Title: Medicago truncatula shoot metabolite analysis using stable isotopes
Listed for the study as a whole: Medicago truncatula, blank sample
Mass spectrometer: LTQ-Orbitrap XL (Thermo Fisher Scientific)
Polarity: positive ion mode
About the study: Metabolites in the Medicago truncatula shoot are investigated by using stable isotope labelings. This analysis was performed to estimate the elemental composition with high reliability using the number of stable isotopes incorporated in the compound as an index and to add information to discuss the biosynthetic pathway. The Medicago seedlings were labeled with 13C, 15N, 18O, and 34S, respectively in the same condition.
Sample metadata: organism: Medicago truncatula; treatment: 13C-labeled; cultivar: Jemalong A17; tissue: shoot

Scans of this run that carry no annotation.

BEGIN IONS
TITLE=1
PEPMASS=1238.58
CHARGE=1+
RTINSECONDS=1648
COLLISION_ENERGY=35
421.36 10
439.36 15
456.66 15
457.27 100
471.26 9
485.14 9
503.07 36
567.17 23
602.95 25
613.02 13
615.06 16
631.41 12
635.05 10
648.49 11
649.12 77
665.03 15
678.93 26
744.84 9
781.06 16
793.01 17
807.03 9
810.97 9
824.06 12
824.86 54
826.86 13
956.86 16
1104.46 14
1105.11 11
END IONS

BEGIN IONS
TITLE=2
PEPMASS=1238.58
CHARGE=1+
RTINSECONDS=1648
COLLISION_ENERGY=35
375.56 5
439.11 12
457.20 100
467.40 4
503.07 39
549.38 5
567.21 14
598.92 6
602.77 6
603.37 9
612.85 19
615.18 14
631.25 10
633.04 10
649.16 53
678.53 17
679.27 13
698.89 7
744.94 5
770.96 7
780.96 7
807.18 4
824.49 15
825.12 30
920.99 7
956.29 16
1086.06 4
1088.55 16
END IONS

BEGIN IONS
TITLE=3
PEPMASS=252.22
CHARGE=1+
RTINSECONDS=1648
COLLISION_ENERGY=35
207.14 100
210.21 5
223.02 2
224.17 4
234.12 2
237.27 1
END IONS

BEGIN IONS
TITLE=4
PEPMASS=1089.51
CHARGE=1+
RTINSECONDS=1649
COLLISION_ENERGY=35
503.66 21
520.56 35
569.62 21
608.39 39
708.47 25
753.49 73
759.18 24
836.95 69
908.58 35
921.98 21
1000.43 20
1036.78 29
1043.28 29
1053.12 27
1061.60 35
1071.43 100
END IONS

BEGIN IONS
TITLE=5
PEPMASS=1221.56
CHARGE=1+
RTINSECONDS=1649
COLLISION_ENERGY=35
443.19 3
523.25 5
554.70 5
589.80 3
634.06 4
640.26 3
646.09 5
758.17 2
766.26 10
778.21 8
866.05 5
867.17 7
877.90 11
879.31 6
890.14 25
933.85 2
978.12 19
978.93 4
990.08 41
1023.70 2
1052.82 3
1069.68 6
1089.93 100
1090.62 3
1176.21 3
1176.96 7
1177.76 6
1202.74 4
END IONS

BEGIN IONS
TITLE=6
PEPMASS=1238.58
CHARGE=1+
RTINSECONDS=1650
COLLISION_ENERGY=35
411.29 8
421.32 6
439.29 18
457.19 100
485.21 9
503.16 34
566.94 12
567.56 8
603.04 23
612.86 11
615.18 17
631.42 15
632.95 10
634.87 7
648.43 7
649.07 72
660.86 10
665.01 9
678.99 20
781.09 14
793.25 7
807.17 10
824.13 13
824.93 49
827.14 8
956.30 8
957.04 9
972.88 6
END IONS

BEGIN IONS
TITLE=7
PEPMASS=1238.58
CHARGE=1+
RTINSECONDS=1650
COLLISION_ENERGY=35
393.38 5
421.38 11
439.32 6
457.23 100
485.10 9
502.43 13
503.21 15
566.78 8
585.41 4
603.14 16
612.93 10
615.02 18
617.19 5
631.40 7
632.68 14
643.26 7
649.00 82
660.40 6
661.02 10
678.86 17
747.50 6
763.15 7
780.88 16
789.08 5
824.14 9
824.93 54
956.37 14
957.23 5
END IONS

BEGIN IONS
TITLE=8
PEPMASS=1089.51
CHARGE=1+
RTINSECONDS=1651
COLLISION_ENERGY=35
512.41 34
624.93 10
749.27 28
879.85 5
900.72 28
923.56 8
946.68 35
949.72 57
954.90 25
1026.29 6
1044.92 91
1062.14 10
1071.77 17
1078.64 100
1083.78 19
END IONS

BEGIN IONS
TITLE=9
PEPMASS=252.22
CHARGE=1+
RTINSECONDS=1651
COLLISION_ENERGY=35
196.24 1
207.21 100
210.24 5
223.24 2
224.20 3
234.24 2
237.27 1
END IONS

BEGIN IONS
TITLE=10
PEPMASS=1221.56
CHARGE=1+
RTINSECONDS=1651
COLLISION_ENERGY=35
534.14 2
646.14 6
654.50 2
665.72 4
678.36 5
765.98 7
776.20 3
777.91 4
865.53 2
866.14 4
867.05 4
878.00 20
878.93 9
889.70 3
969.77 5
972.73 2
977.95 14
978.89 2
990.19 43
1070.26 4
1089.98 100
1090.85 12
1175.63 10
1176.60 13
1177.49 10
1185.43 3
1202.62 5
1203.55 2
END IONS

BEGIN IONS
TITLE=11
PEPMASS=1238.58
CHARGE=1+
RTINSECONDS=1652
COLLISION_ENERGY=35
393.37 5
411.16 6
421.41 6
439.29 13
457.22 100
485.07 7
503.05 28
553.10 4
567.04 17
602.97 18
612.90 14
615.08 15
631.31 10
632.97 9
635.07 6
649.04 68
660.94 8
678.36 10
679.10 9
762.98 4
780.86 10
792.95 7
806.90 7
810.44 5
824.10 7
824.97 41
956.76 14
1104.60 5
END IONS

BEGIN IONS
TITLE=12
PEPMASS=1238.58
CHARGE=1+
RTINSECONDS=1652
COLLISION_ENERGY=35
411.42 11
421.37 6
439.28 18
456.76 29
457.41 87
485.23 7
502.64 14
503.29 35
552.87 6
567.16 13
603.13 20
612.70 17
615.14 31
631.46 17
632.68 9
649.18 100
660.36 10
678.23 9
679.07 15
744.62 11
770.91 7
781.04 8
807.21 9
823.91 18
824.92 53
956.26 10
957.01 20
1088.55 9
END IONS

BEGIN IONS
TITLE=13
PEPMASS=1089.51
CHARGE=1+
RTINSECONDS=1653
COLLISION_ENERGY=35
355.49 43
478.53 44
511.40 44
526.45 38
546.23 30
695.68 38
733.64 19
782.31 43
883.08 40
903.51 72
906.78 29
1003.68 7
1026.66 47
1033.27 10
1044.48 100
1045.61 54
1053.28 41
1057.81 33
END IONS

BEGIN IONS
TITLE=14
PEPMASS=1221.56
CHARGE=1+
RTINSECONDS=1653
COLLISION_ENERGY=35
427.15 3
447.54 4
453.63 5
542.98 3
625.94 4
646.78 5
655.22 3
678.14 4
737.66 7
744.34 4
766.00 9
778.01 4
781.75 5
878.13 37
879.32 3
889.89 12
890.70 3
966.12 3
970.07 3
977.96 48
979.24 7
990.18 41
1075.50 4
1090.00 100
1141.51 3
1176.58 57
1177.75 27
1221.88 32
END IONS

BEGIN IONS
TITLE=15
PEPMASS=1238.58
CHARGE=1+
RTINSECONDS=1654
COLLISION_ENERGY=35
395.46 15
422.34 15
439.29 24
457.32 100
458.21 85
485.05 20
503.24 50
504.32 40
536.34 16
567.03 17
575.15 33
603.15 36
604.06 19
613.70 25
615.04 31
616.19 23
649.05 92
650.12 96
679.85 30
789.11 19
792.57 20
824.89 46
825.99 89
902.64 24
921.68 20
998.59 19
1195.72 28
1221.60 20
END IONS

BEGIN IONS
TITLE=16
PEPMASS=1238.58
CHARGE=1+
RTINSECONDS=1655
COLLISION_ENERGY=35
393.39 6
395.30 6
411.18 7
421.29 9
439.27 18
456.74 17
457.40 100
485.17 11
503.01 41
567.32 18
588.96 6
598.93 6
602.98 21
612.88 13
615.21 18
631.37 11
633.03 10
649.04 84
661.04 7
678.82 24
781.02 12
806.94 12
810.81 7
824.23 11
824.95 49
956.02 7
956.89 13
1104.91 6
END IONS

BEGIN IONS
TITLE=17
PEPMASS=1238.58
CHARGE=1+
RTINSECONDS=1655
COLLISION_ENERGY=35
439.31 8
457.13 100
485.22 13
502.93 22
567.08 11
568.43 7
569.53 10
574.30 23
603.18 10
615.16 16
631.42 9
634.93 7
649.03 66
678.63 14
687.75 35
688.81 7
698.83 7
705.20 6
744.90 8
780.43 18
781.14 6
824.99 61
832.19 6
903.04 6
956.33 6
1040.23 7
1076.45 7
1194.67 9
END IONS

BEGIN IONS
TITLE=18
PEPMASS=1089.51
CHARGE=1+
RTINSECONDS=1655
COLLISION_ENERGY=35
323.09 7
412.20 36
433.40 12
509.05 7
577.66 26
611.55 9
618.49 33
632.75 25
661.35 15
689.45 11
721.59 28
762.54 6
833.79 12
841.41 6
892.04 16
904.11 22
937.60 13
999.31 16
1000.74 25
1045.32 100
1071.18 69
1071.86 23
END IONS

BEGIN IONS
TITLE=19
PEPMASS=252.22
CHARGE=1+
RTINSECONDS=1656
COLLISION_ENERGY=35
176.11 1
182.16 1
196.11 4
207.07 100
208.92 1
210.20 12
211.15 2
220.28 1
223.05 6
224.21 10
234.19 6
235.27 2
236.28 1
237.21 4
252.22 1
END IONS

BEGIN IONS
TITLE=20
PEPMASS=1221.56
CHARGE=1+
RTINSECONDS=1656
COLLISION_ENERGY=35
489.38 2
513.99 3
649.08 3
654.05 4
666.12 3
691.56 4
695.46 2
746.07 5
757.75 4
766.12 8
767.07 7
778.25 3
779.52 3
853.27 2
866.26 4
870.42 3
877.93 17
890.05 11
957.95 2
978.12 19
990.03 57
1045.44 4
1063.77 2
1090.01 100
1175.55 25
1176.63 28
1177.74 3
1189.60 6
END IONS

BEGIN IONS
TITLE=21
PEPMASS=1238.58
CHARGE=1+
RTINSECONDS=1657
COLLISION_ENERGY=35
411.26 8
421.46 6
439.41 16
457.24 100
485.15 11
503.07 29
553.20 5
567.10 17
588.87 5
602.53 6
603.15 15
613.00 10
615.20 15
631.33 13
632.94 11
649.11 72
661.05 7
665.10 5
678.94 21
780.95 11
788.98 5
793.04 6
807.01 10
824.24 10
824.91 35
955.55 5
956.85 16
1105.04 5
END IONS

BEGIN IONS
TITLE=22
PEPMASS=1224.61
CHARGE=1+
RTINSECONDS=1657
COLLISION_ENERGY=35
434.18 14
484.95 16
652.31 28
715.55 35
756.23 65
772.50 32
781.07 15
812.43 13
821.67 13
903.40 33
907.34 13
915.99 13
944.78 19
956.30 28
973.31 17
985.91 28
991.98 27
1012.72 17
1037.33 32
1044.63 32
1056.08 23
1088.28 34
1135.96 35
1178.57 79
1179.51 18
1180.64 36
1186.78 44
1224.22 100
END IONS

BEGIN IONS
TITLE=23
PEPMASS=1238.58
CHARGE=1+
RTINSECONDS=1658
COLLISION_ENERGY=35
393.23 15
439.14 24
440.25 22
456.38 28
457.13 100
503.09 32
566.39 16
571.03 17
572.34 21
573.64 21
574.38 28
575.21 37
603.23 32
612.69 41
649.17 74
660.67 28
679.01 28
687.33 80
688.48 46
824.85 88
1076.51 47
1077.67 26
1089.06 31
1101.22 21
1175.71 20
1190.07 24
1194.63 26
1216.26 54
END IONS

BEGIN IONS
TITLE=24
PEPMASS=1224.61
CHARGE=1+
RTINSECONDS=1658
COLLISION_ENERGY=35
413.48 22
457.09 28
463.13 11
503.20 12
516.36 22
567.68 12
598.98 10
603.01 26
603.71 10
613.25 16
649.28 100
654.51 12
665.85 11
726.30 9
801.08 11
808.30 22
871.02 13
906.55 9
996.52 18
1002.49 12
1025.72 14
1039.94 17
1072.71 11
1075.48 10
1077.83 12
1179.82 13
1189.62 9
1206.69 19
END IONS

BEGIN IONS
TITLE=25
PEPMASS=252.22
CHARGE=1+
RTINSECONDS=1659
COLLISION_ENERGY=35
164.17 1
182.16 1
196.23 6
207.20 100
208.08 1
209.08 3
210.17 23
211.08 2
216.34 1
220.31 1
223.09 8
224.20 19
225.34 1
234.18 13
235.08 2
237.22 7
252.26 3
END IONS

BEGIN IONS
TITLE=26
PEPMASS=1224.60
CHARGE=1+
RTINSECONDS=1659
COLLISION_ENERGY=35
393.38 8
421.44 9
439.18 20
440.87 10
457.25 100
484.99 7
503.07 46
567.14 25
572.79 6
603.05 36
613.14 7
631.51 24
634.89 12
648.45 12
649.11 87
744.95 9
763.18 8
780.34 8
780.96 30
796.68 9
810.66 20
811.30 11
912.51 9
942.92 27
1074.74 6
1091.08 6
1177.24 8
1223.04 8
END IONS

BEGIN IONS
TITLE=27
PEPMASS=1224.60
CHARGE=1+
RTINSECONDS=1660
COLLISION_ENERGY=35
595.47 44
602.78 49
612.13 40
631.04 49
648.81 100
651.40 49
727.33 29
776.07 33
810.52 29
817.37 56
905.24 52
908.12 41
931.91 55
942.99 28
976.53 47
999.57 28
1009.81 56
1024.55 32
1025.97 64
1033.41 40
1043.58 47
1093.08 33
1131.41 66
1146.52 68
1162.65 67
1179.43 39
1206.53 68
1207.54 79
END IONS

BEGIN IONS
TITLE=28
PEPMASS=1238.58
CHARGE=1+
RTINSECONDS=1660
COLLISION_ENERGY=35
457.42 23
467.28 17
480.16 30
572.18 49
573.57 66
574.43 57
687.58 87
688.29 49
692.05 28
703.43 44
752.54 32
753.64 27
755.40 36
824.26 19
918.48 26
950.66 23
1001.31 26
1036.64 27
1057.25 63
1104.65 28
1114.21 27
1150.59 17
1175.71 100
1177.59 31
1191.38 22
1193.05 95
1193.77 77
1206.59 25
END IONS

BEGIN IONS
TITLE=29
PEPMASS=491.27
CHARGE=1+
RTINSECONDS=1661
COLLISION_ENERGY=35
190.96 73
193.40 8
256.62 10
263.23 9
310.50 9
311.30 9
312.29 8
321.59 9
334.18 9
367.31 8
386.41 10
391.45 8
402.12 12
403.41 22
409.77 10
410.50 14
427.18 19
428.33 14
444.75 10
446.34 53
447.14 10
455.21 16
456.00 8
459.20 8
467.85 10
473.23 100
474.22 10
481.74 18
END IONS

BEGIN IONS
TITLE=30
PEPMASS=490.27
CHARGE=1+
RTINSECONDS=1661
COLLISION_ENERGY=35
191.01 14
195.35 6
238.03 6
239.16 6
255.15 5
258.24 6
346.42 7
364.64 5
365.38 7
383.34 8
384.39 5
389.45 5
401.66 8
402.47 7
409.19 16
417.22 6
426.97 29
439.18 8
443.69 10
444.64 15
445.37 21
446.33 11
454.45 27
458.42 7
459.90 9
472.19 100
473.20 5
481.69 7
END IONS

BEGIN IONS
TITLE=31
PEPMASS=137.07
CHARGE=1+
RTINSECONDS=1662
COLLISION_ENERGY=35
76.06 1
80.99 7
88.95 30
89.94 100
91.01 9
95.07 8
108.04 1
109.02 4
110.12 2
115.30 1
116.28 1
118.05 2
119.00 9
120.01 11
126.17 2
128.32 1
END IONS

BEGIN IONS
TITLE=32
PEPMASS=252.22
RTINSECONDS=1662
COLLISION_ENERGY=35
117.07 1
176.02 1
182.18 1
190.19 1
191.88 2
193.16 1
195.26 2
196.22 7
205.82 2
207.11 100
208.18 2
209.15 3
210.18 25
211.09 3
216.17 1
222.48 3
223.13 11
224.22 23
228.89 2
234.17 13
235.22 2
236.24 2
237.28 9
252.23 4
END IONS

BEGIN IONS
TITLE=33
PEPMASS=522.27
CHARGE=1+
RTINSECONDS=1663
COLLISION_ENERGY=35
248.44 6
265.23 6
266.22 5
293.29 5
296.21 5
300.36 5
301.21 6
333.60 6
342.08 18
360.32 100
398.30 5
414.48 5
430.73 4
434.27 12
440.75 6
457.33 5
458.42 6
459.14 8
464.48 12
475.22 7
476.55 13
477.39 22
478.46 6
487.05 13
490.23 11
503.57 15
504.34 44
512.70 7
END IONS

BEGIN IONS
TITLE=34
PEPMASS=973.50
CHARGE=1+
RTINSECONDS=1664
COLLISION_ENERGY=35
371.40 15
394.25 17
455.44 17
586.19 17
671.47 13
686.55 22
711.75 32
774.34 15
776.26 25
779.83 15
785.09 21
789.42 15
793.73 22
797.53 61
826.86 22
839.93 15
841.85 15
899.65 34
912.57 14
927.56 14
928.84 35
929.60 29
940.86 50
949.59 16
950.61 37
955.41 50
957.06 100
963.96 16
END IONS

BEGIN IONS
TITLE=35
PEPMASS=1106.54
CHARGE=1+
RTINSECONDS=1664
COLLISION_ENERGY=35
393.48 4
421.47 6
439.22 14
455.11 6
457.17 100
485.28 9
500.99 5
502.34 4
503.07 26
553.17 5
567.13 10
603.06 14
612.75 5
615.02 16
617.38 3
631.40 10
632.95 10
646.88 4
648.55 7
649.25 44
661.15 5
678.51 9
679.18 7
780.35 4
781.09 7
806.82 6
824.87 19
956.87 4
END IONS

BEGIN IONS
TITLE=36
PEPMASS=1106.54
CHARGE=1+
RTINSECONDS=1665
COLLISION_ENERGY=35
380.18 27
413.67 22
438.65 44
456.53 27
458.22 31
504.37 58
539.18 21
552.29 18
630.13 19
650.23 34
682.34 35
778.55 24
799.50 29
824.59 24
844.38 38
868.57 27
881.73 53
976.01 26
977.41 37
1006.58 18
1014.34 42
1027.46 27
1056.89 30
1061.43 26
1063.86 38
1074.38 31
1089.47 44
1098.72 100
END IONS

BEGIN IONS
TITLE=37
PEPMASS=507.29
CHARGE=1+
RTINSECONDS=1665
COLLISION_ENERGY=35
217.11 8
255.84 29
288.95 17
312.17 10
321.91 10
398.01 9
403.32 52
416.02 23
433.54 13
434.91 8
443.19 9
447.83 10
454.08 12
461.21 21
462.39 44
463.41 33
466.13 9
471.27 13
472.21 10
474.48 23
475.30 28
475.97 8
481.16 22
483.94 19
488.44 20
489.08 35
489.82 100
497.94 20
END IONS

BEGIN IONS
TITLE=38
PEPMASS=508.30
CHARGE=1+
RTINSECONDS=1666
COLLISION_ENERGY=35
216.93 6
251.53 6
254.45 4
257.04 22
290.18 7
341.31 4
365.33 4
383.32 6
398.68 5
403.52 18
404.32 100
416.80 11
445.36 4
455.38 6
460.47 6
462.25 18
463.36 35
464.37 18
471.72 13
472.53 10
475.28 7
476.10 17
477.04 5
480.19 7
489.08 11
490.30 52
491.00 27
499.19 5
END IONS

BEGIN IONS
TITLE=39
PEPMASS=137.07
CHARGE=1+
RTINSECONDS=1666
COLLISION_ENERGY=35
80.98 4
89.98 100
90.99 4
95.01 6
109.11 3
118.94 4
120.04 7
127.90 1
END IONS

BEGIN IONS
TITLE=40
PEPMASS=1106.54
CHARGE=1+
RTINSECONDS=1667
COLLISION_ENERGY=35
393.34 5
395.34 3
411.36 4
421.33 5
439.26 15
457.18 100
485.18 8
503.05 33
553.20 4
567.15 11
589.05 3
598.89 4
603.18 14
612.51 5
613.14 4
614.55 4
615.20 12
631.50 8
632.56 4
633.26 5
649.05 58
661.00 5
678.79 14
744.88 4
780.68 7
806.61 4
824.79 29
956.42 5
END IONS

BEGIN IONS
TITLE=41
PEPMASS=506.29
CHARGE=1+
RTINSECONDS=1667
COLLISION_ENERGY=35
216.95 5
251.59 5
253.41 4
256.33 9
257.18 13
290.22 6
295.13 4
312.73 4
363.21 4
403.23 12
404.27 100
417.11 7
419.03 4
419.64 4
426.95 5
444.64 4
462.52 11
463.44 21
464.29 6
470.97 4
472.18 8
472.90 4
475.22 4
476.55 12
489.13 10
490.00 15
490.60 33
499.53 4
END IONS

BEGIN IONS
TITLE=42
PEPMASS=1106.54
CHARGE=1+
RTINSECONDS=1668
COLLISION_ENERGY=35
408.70 40
413.47 51
457.26 26
458.70 88
497.21 33
508.27 34
529.15 30
632.94 30
648.87 24
650.39 67
677.82 69
685.43 83
695.91 27
702.37 19
723.58 43
749.70 30
750.80 34
764.45 28
811.76 20
888.45 34
890.57 34
912.73 27
955.96 39
996.36 41
998.05 82
1061.59 54
1062.63 100
1089.51 93
END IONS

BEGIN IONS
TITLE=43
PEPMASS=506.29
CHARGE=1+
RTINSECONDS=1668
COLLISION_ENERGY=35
216.92 17
256.13 39
289.08 14
291.25 12
340.18 8
398.45 8
402.61 15
403.37 90
408.47 10
415.81 20
417.96 10
418.99 9
443.22 9
453.42 10
461.03 15
462.39 29
463.45 16
471.24 17
472.06 11
474.11 11
475.36 27
478.69 9
483.29 12
484.62 10
488.47 17
489.24 62
489.87 100
498.20 13
END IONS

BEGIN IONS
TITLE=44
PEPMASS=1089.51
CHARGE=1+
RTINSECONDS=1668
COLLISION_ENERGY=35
641.28 13
689.42 15
738.78 9
754.45 21
811.56 45
869.69 9
890.16 14
904.66 22
921.56 15
927.14 21
928.42 26
943.67 24
985.13 11
997.81 18
1000.63 21
1030.67 55
1044.59 100
1045.52 41
1056.80 11
1071.56 36
1072.93 44
END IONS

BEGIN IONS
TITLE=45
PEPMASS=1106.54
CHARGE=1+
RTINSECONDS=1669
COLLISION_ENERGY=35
393.41 6
395.44 4
411.31 5
413.38 4
421.30 6
439.26 16
456.74 19
457.38 100
485.13 9
503.09 38
553.17 5
567.31 13
603.16 18
612.91 12
615.18 17
631.39 10
633.08 9
634.80 5
643.19 4
649.02 77
661.05 8
678.93 21
762.98 4
780.93 12
806.66 6
824.35 16
825.02 43
956.81 14
END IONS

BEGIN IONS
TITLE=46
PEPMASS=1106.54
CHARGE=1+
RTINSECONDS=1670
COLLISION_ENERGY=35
423.79 21
456.95 35
466.63 51
583.73 21
612.68 42
642.95 39
664.36 43
687.64 34
750.65 34
813.15 24
825.64 87
875.40 62
899.62 73
910.05 52
930.70 44
958.00 57
966.31 44
970.42 59
974.69 55
982.58 44
1019.52 32
1038.56 100
1062.47 99
1071.64 34
1075.57 51
1079.08 22
1084.07 80
1089.54 78
END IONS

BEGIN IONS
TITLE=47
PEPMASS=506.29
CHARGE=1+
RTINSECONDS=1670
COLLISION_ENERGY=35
251.22 5
256.57 8
257.19 11
290.09 15
341.42 6
360.31 9
371.22 5
383.52 6
398.97 6
403.56 29
404.36 100
416.93 12
444.64 7
445.65 12
460.33 6
461.50 7
462.65 23
463.42 40
464.28 13
470.78 6
471.62 10
472.56 11
475.26 15
476.09 7
489.69 26
490.64 82
492.31 6
499.08 6
END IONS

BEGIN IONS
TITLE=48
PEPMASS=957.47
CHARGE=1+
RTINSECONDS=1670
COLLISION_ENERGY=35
414.34 27
490.59 16
547.19 17
597.15 27
619.51 96
673.97 23
678.15 15
698.67 17
708.61 38
719.69 38
756.03 18
764.51 19
785.39 40
795.53 50
798.53 18
810.12 38
821.08 22
823.15 27
845.37 21
867.61 24
895.57 17
901.40 21
909.37 26
912.70 23
916.33 39
921.88 19
923.37 29
939.44 100
END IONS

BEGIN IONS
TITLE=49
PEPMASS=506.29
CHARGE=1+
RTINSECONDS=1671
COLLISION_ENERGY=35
216.69 18
256.00 73
289.14 17
312.18 14
314.41 16
335.10 14
397.92 11
400.32 11
403.19 74
415.93 31
426.44 16
454.09 13
456.49 11
460.25 12
461.55 13
462.31 33
463.42 24
471.27 43
472.04 12
474.45 11
475.27 24
481.22 12
484.85 13
487.75 23
488.50 29
489.19 62
489.84 100
497.94 16
END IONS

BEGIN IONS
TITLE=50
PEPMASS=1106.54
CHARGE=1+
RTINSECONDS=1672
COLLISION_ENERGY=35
395.30 4
411.42 4
421.38 7
439.22 14
457.25 100
485.11 7
503.10 29
567.03 13
588.79 5
603.07 15
612.89 8
615.10 16
631.37 9
632.87 12
634.92 5
649.04 74
660.89 5
678.24 7
678.95 18
745.22 4
781.14 11
788.82 5
807.06 9
810.72 4
824.18 13
825.02 43
956.12 6
956.94 9
END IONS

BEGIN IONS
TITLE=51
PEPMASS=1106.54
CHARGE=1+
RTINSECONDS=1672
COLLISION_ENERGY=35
457.08 47
458.35 28
496.30 32
558.16 23
690.66 26
692.75 15
694.48 11
696.55 24
713.32 25
743.56 11
754.82 14
779.28 25
783.17 22
803.24 21
816.29 24
824.52 27
828.59 12
829.75 19
861.14 18
870.72 13
940.30 16
990.34 82
1039.88 14
1060.69 17
1062.62 100
1071.63 15
1075.61 31
1089.50 17
END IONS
